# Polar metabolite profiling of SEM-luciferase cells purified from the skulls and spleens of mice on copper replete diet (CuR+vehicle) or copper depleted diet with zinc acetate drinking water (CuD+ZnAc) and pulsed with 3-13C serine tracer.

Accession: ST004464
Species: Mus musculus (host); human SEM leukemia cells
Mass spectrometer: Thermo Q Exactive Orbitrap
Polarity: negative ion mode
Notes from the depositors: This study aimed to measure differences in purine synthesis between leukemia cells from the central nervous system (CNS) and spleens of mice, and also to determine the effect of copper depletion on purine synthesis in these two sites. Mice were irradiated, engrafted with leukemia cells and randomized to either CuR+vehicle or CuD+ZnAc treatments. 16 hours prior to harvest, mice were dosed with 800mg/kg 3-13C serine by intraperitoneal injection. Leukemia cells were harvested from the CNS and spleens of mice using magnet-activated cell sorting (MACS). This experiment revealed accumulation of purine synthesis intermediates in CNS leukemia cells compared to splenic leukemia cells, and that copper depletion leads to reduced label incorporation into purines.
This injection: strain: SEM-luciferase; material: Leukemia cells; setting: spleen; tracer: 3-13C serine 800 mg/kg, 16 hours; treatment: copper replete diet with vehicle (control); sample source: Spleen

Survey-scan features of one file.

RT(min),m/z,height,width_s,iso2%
11.62,142.015,1.5e6,13,-
11.62,98.956,1.4e6,12,-
11.62,216.910,1.4e6,10,-
11.62,247.058,1.2e6,12,-
11.62,272.993,8.2e5,9,-
11.62,229.047,5.3e5,14,-
11.62,138.971,5.2e5,14,-
11.62,334.051,4.9e5,25,-
11.62,304.983,4.2e5,10,-
11.62,494.929,3.6e5,12,-
11.62,91.022,2.3e5,61,-
11.62,203.057,2.1e5,65,-
11.62,158.935,1.9e5,8,-
11.62,136.940,1.8e5,14,-
11.62,208.986,1.6e5,14,-
11.62,400.034,1.5e5,5,-
11.62,135.971,1.5e5,16,-
11.62,150.020,1.0e5,8,-
11.64,118.942,2.1e6,13,-
11.64,383.999,5.9e5,12,-
11.64,463.005,4.2e5,14,-
11.64,295.886,3.7e5,28,-
11.64,196.924,3.4e5,12,-
11.64,611.990,2.4e5,10,-
11.64,503.056,2.4e5,21,-
11.64,336.860,2.2e5,7,-
11.64,87.020,2.1e5,38,-
11.64,202.036,2.0e5,13,-
11.64,431.028,1.9e5,10,-
11.64,259.055,1.2e5,12,-
11.66,186.005,3.1e6,19,-
11.66,261.073,9.7e5,13,-
11.66,365.038,8.7e5,19,-
11.66,416.029,6.5e5,12,-
11.66,313.983,4.9e5,10,-
11.66,407.029,4.2e5,24,-
11.66,319.990,3.6e5,14,-
11.66,97.960,2.0e5,14,-
11.66,216.919,1.8e5,7,-
11.66,108.022,1.7e5,15,-
11.66,93.035,1.4e5,19,-
11.68,333.047,3.2e6,30,-
11.68,275.019,6.6e5,8,-
11.68,288.988,5.4e5,22,-
11.68,141.020,5.3e5,27,-
11.68,125.020,4.5e5,13,-
11.68,431.015,3.0e5,14,-
11.68,155.012,2.2e5,10,-
11.68,171.140,2.1e5,67,-
11.68,434.040,2.0e5,10,-
11.68,244.059,1.8e5,7,-
11.68,130.051,1.7e5,19,-
11.68,440.086,1.6e5,9,-
11.70,539.985,3.0e5,12,-
11.70,281.249,1.9e5,19,-
11.70,179.036,1.2e5,8,-
11.72,375.039,1.2e6,23,-
11.72,119.035,1.6e5,13,-
11.74,180.522,3.6e5,10,-
11.74,366.041,2.1e5,13,-
11.76,191.013,1.1e6,14,-
11.76,308.979,6.7e5,21,-
11.76,463.987,5.9e5,12,-
11.76,602.901,5.7e5,17,-
11.76,374.043,3.0e5,16,-
11.76,318.048,2.9e5,19,-
11.76,114.996,2.7e5,13,-
11.76,331.032,2.0e5,27,-
11.76,362.994,1.8e5,28,-
11.78,390.038,1.2e6,25,-
11.78,293.998,1.1e6,13,-
11.78,372.972,9.6e5,21,-
11.78,213.002,6.9e5,13,-
11.78,358.961,4.2e5,12,-
11.78,127.990,2.3e5,12,-
11.78,232.998,2.2e5,12,-
11.78,415.032,1.9e5,14,-
11.78,163.062,1.6e5,15,-
11.80,212.990,3.3e6,14,-
11.80,126.989,1.2e6,14,-
11.80,362.052,9.3e5,16,-
11.80,564.954,5.1e5,12,-
11.80,169.000,5.1e5,16,-
11.80,252.982,3.7e5,14,-
11.80,405.017,3.4e5,8,-
11.80,464.001,3.3e5,12,-
11.80,396.972,2.3e5,10,-
11.80,255.996,2.0e5,9,-
11.80,310.970,2.0e5,12,-
11.80,201.982,1.9e5,16,-
11.81,252.960,2.4e6,13,-
11.81,231.000,2.1e6,17,-
11.81,392.905,2.0e6,13,-
11.81,269.951,7.6e5,15,-
11.81,547.937,7.2e5,10,-
11.81,198.063,6.7e5,21,-
11.81,562.986,4.8e5,15,-
11.81,274.965,4.7e5,12,-
11.81,473.475,4.2e5,10,-
11.81,303.459,3.5e5,10,-
11.81,281.973,3.4e5,8,-
11.81,299.956,2.6e5,9,-
11.81,141.005,2.3e5,7,-
11.81,442.976,2.3e5,8,-
11.81,594.928,2.2e5,7,-
11.81,156.013,2.0e5,6,-
11.81,171.103,1.9e5,9,-
11.83,493.948,2.2e6,9,-
11.83,78.959,1.9e6,6,-
11.83,273.465,1.5e6,15,-
11.83,111.020,1.4e6,16,-
11.83,153.991,1.3e6,28,-
11.83,290.968,1.3e6,14,-
11.83,522.942,6.9e5,10,-
11.83,696.962,6.9e5,9,-
11.83,505.433,5.2e5,8,-
11.83,170.010,4.5e5,21,-
11.83,550.937,3.4e5,12,-
11.83,406.994,2.7e5,8,-
11.83,265.468,2.1e5,9,-
11.83,175.014,1.8e5,7,-
11.83,152.997,1.3e5,6,-
11.85,197.998,2.5e6,6,-
11.85,323.030,8.3e5,14,-
11.85,533.060,3.4e5,15,-
11.85,240.978,2.3e5,9,-
11.85,198.983,2.0e5,8,-
11.87,197.976,3.1e6,34,-
11.87,526.914,9.1e5,14,-
11.87,602.908,5.7e5,9,-
11.87,80.012,3.0e5,39,-
11.87,394.902,2.2e5,12,-
11.89,207.015,7.3e5,9,-
11.89,703.929,4.7e5,16,-
11.89,319.032,3.4e5,21,-
11.89,124.003,2.7e5,20,-
11.91,78.959,1.8e6,7,-
11.91,181.014,1.4e6,13,-
11.91,168.991,7.7e5,16,-
11.93,200.994,5.3e5,21,-
11.93,123.994,4.5e5,6,-
11.95,359.027,1.2e6,20,-
11.95,344.978,9.4e5,12,-
11.95,211.002,5.6e5,27,-
11.95,167.989,5.6e5,21,-
11.95,201.041,4.0e5,17,-
11.95,286.935,3.4e5,29,-
11.95,275.014,2.7e5,12,-
11.97,151.994,3.1e6,21,95
11.97,604.072,1.9e6,14,-
11.97,156.001,1.8e6,22,-
11.97,184.986,8.4e5,29,-
11.97,153.945,7.6e5,15,-
11.97,137.998,5.9e5,17,-
11.97,259.023,4.6e5,30,-
11.97,360.972,4.3e5,21,-
11.99,200.986,3.5e6,20,-
11.99,138.020,1.7e6,185,-
11.99,247.010,9.4e5,17,-
11.99,82.996,6.7e5,15,-
11.99,106.992,5.9e5,15,-
11.99,153.020,3.7e5,48,-
11.99,246.043,3.1e5,61,-
11.99,110.007,2.6e5,16,-
11.99,111.999,2.1e5,8,-
12.01,125.002,3.5e6,24,-
12.01,98.490,2.2e6,19,-
12.01,126.986,1.2e6,24,-
12.01,453.090,8.2e5,17,-
12.01,155.977,6.5e5,15,-
12.01,156.004,6.1e5,16,-
12.01,154.008,6.1e5,23,-
12.01,154.981,4.5e5,17,-
12.01,98.991,3.8e5,24,-
12.01,123.987,3.8e5,19,-
12.01,126.002,3.3e5,23,-
12.01,91.716,3.3e5,24,-
12.01,106.006,1.9e5,12,-
12.03,107.992,2.7e6,20,-
12.03,474.899,8.8e5,22,-
12.03,421.064,8.5e5,16,-
12.03,459.907,5.2e5,30,-
12.03,205.036,5.2e5,13,-
12.03,178.993,4.1e5,60,-
12.05,108.004,2.5e6,20,-
12.05,219.969,1.7e6,21,-
12.05,154.994,1.2e6,15,-
12.05,418.964,6.0e5,10,-
12.05,154.985,5.7e5,12,-
12.05,301.532,5.3e5,16,-
12.05,321.047,4.8e5,21,-
12.05,193.008,4.8e5,48,-
12.05,96.004,4.7e5,17,-
12.05,476.896,4.6e5,23,-
12.05,277.057,4.2e5,27,-
12.05,605.075,3.6e5,19,-
12.05,265.956,3.5e5,24,-
12.05,111.986,3.1e5,15,-
12.05,461.905,3.0e5,29,-
12.05,99.488,2.8e5,8,-
